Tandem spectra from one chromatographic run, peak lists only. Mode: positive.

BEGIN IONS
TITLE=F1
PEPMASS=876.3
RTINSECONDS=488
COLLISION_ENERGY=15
86.1 50
120.1 52
129.1 61
699.1 83
753.9 100
771.3 64
820.2 53
824.7 87
843.9 85
871.4 59
END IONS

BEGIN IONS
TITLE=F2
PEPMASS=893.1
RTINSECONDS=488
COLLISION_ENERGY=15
120.1 73
772.2 71
848.9 80
849.9 68
870.8 79
878.3 70
885.0 81
885.3 70
886.6 83
893.5 100
END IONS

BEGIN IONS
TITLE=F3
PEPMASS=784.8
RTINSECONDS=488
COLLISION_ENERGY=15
86.1 59
110.1 46
120.1 73
129.1 49
136.1 76
321.8 56
668.3 48
751.3 100
776.9 49
781.4 75
END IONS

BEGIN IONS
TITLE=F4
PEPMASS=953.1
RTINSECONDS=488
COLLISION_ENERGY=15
803.0 48
844.2 47
907.3 51
912.0 48
951.2 46
953.0 54
953.2 75
953.4 100
953.4 44
953.5 46
END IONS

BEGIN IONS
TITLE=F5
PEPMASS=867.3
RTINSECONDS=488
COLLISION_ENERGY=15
86.1 39
120.1 53
129.1 38
136.1 40
683.1 38
692.6 44
769.5 63
822.0 100
824.4 45
855.6 57
END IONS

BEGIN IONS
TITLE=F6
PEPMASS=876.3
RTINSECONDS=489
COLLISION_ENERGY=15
84.1 57
86.1 64
129.1 91
136.1 100
735.8 56
831.8 75
850.0 72
854.5 75
872.3 78
874.3 73
END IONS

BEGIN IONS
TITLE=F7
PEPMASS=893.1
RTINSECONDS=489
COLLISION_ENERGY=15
120.1 92
129.1 67
136.1 89
678.1 73
854.1 74
868.7 64
872.4 84
884.4 60
892.7 100
892.9 71
END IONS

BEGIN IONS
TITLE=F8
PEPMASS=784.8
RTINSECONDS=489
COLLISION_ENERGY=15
84.1 63
86.1 84
120.1 100
129.1 96
136.1 81
584.6 58
742.5 59
768.9 61
770.5 92
781.9 90
END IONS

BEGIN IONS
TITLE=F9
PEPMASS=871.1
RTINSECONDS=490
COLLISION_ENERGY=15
51.3 61
54.4 62
77.8 100
115.1 60
186.5 67
191.0 65
204.6 70
821.1 64
864.1 70
871.4 68
END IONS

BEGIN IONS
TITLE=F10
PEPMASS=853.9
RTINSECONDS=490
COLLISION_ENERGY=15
120.1 63
129.1 100
751.8 65
779.2 55
813.8 78
821.7 70
837.0 64
841.0 75
843.1 67
853.7 57
END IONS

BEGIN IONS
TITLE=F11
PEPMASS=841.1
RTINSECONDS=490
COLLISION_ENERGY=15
84.1 65
86.1 75
110.1 67
120.1 89
129.1 79
733.7 65
740.5 87
808.2 83
816.9 100
839.4 63
END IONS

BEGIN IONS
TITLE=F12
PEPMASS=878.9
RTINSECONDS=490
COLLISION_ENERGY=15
84.1 45
120.1 100
129.1 56
135.5 46
136.1 46
664.3 47
826.3 55
870.7 74
871.4 49
876.4 46
END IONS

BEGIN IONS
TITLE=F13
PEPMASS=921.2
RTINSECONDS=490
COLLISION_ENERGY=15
709.3 83
829.4 81
865.4 80
882.4 62
885.7 63
889.4 85
892.1 100
900.6 74
904.5 59
919.3 78
END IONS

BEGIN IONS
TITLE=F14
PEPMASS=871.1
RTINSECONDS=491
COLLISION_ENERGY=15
86.1 50
110.1 50
120.1 84
701.0 100
783.8 85
812.9 89
836.6 59
842.5 65
845.9 57
862.1 71
END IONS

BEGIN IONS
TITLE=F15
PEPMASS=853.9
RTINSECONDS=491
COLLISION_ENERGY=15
86.1 42
120.1 50
129.1 42
738.7 40
740.1 35
752.5 50
828.9 41
840.2 46
851.3 100
853.6 69
END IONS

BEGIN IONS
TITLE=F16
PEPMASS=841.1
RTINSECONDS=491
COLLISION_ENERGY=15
84.1 72
86.1 59
120.1 56
129.1 94
705.3 64
768.4 58
772.4 54
810.0 57
841.2 66
841.3 100
END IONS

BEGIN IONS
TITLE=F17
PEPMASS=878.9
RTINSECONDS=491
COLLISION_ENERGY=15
84.1 74
120.1 71
129.1 91
136.1 57
801.6 65
811.5 57
839.5 100
850.5 71
857.4 100
865.4 58
END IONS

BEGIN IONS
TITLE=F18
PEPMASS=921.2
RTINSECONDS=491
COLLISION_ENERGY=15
136.1 50
255.0 45
738.0 100
764.2 50
777.5 73
804.2 60
867.4 54
868.2 52
880.8 67
915.8 77
END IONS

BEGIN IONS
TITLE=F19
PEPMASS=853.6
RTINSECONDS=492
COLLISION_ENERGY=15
51.6 88
55.0 85
64.9 100
78.0 81
89.4 80
105.1 84
109.2 75
122.9 76
842.0 91
849.4 85
END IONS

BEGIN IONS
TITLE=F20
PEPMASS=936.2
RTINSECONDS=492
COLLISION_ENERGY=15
129.1 42
231.3 100
747.6 57
860.5 51
886.8 62
892.4 41
901.3 59
909.0 41
916.7 46
919.6 45
END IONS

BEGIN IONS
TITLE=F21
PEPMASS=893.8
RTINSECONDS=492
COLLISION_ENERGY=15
86.1 63
120.1 56
129.1 100
800.6 70
829.9 76
835.7 62
859.2 79
887.1 63
893.9 69
894.1 99
END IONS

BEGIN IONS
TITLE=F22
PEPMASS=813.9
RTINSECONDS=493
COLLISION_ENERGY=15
86.1 71
110.1 60
120.1 100
129.1 68
136.1 57
641.5 47
664.3 62
704.4 59
733.9 93
792.2 48
END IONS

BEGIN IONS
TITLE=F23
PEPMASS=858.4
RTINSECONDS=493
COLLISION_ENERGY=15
86.1 100
120.1 86
136.1 70
817.3 72
828.5 69
835.4 65
840.4 73
844.3 67
856.4 85
856.5 69
END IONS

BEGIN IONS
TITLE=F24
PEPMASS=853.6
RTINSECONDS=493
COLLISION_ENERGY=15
84.1 59
86.1 47
120.1 93
129.1 56
136.1 46
243.0 100
767.5 51
832.6 73
836.6 49
840.0 68
END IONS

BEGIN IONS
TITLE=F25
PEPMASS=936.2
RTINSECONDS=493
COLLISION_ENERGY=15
86.1 72
120.1 67
132.0 100
724.0 73
821.7 76
841.9 89
874.8 73
893.4 98
906.2 74
935.8 94
END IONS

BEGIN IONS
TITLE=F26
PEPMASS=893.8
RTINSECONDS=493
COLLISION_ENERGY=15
129.1 88
786.3 82
797.8 63
862.7 57
863.8 65
879.4 100
890.0 74
890.7 66
894.0 59
894.1 57
END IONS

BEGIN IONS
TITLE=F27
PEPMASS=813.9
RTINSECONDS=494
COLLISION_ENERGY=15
84.1 61
86.1 72
110.1 48
120.1 60
129.1 100
136.1 47
212.9 64
293.6 86
779.8 51
813.9 74
END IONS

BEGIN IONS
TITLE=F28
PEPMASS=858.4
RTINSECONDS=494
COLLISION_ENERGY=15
70.1 49
84.1 53
120.1 100
129.1 84
807.4 60
814.0 47
829.9 86
831.4 47
835.6 56
848.6 55
END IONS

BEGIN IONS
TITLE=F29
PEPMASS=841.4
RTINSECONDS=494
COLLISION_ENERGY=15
51.4 100
54.2 90
78.0 78
88.1 83
89.4 82
114.2 83
129.1 87
136.6 87
161.6 82
195.4 93
END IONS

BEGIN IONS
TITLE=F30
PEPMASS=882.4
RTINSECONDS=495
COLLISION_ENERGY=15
84.1 89
129.1 82
824.4 88
858.2 69
864.8 85
870.7 100
879.3 74
879.9 90
880.3 96
882.1 69
END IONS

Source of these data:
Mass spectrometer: Waters SYNAPT G2-S
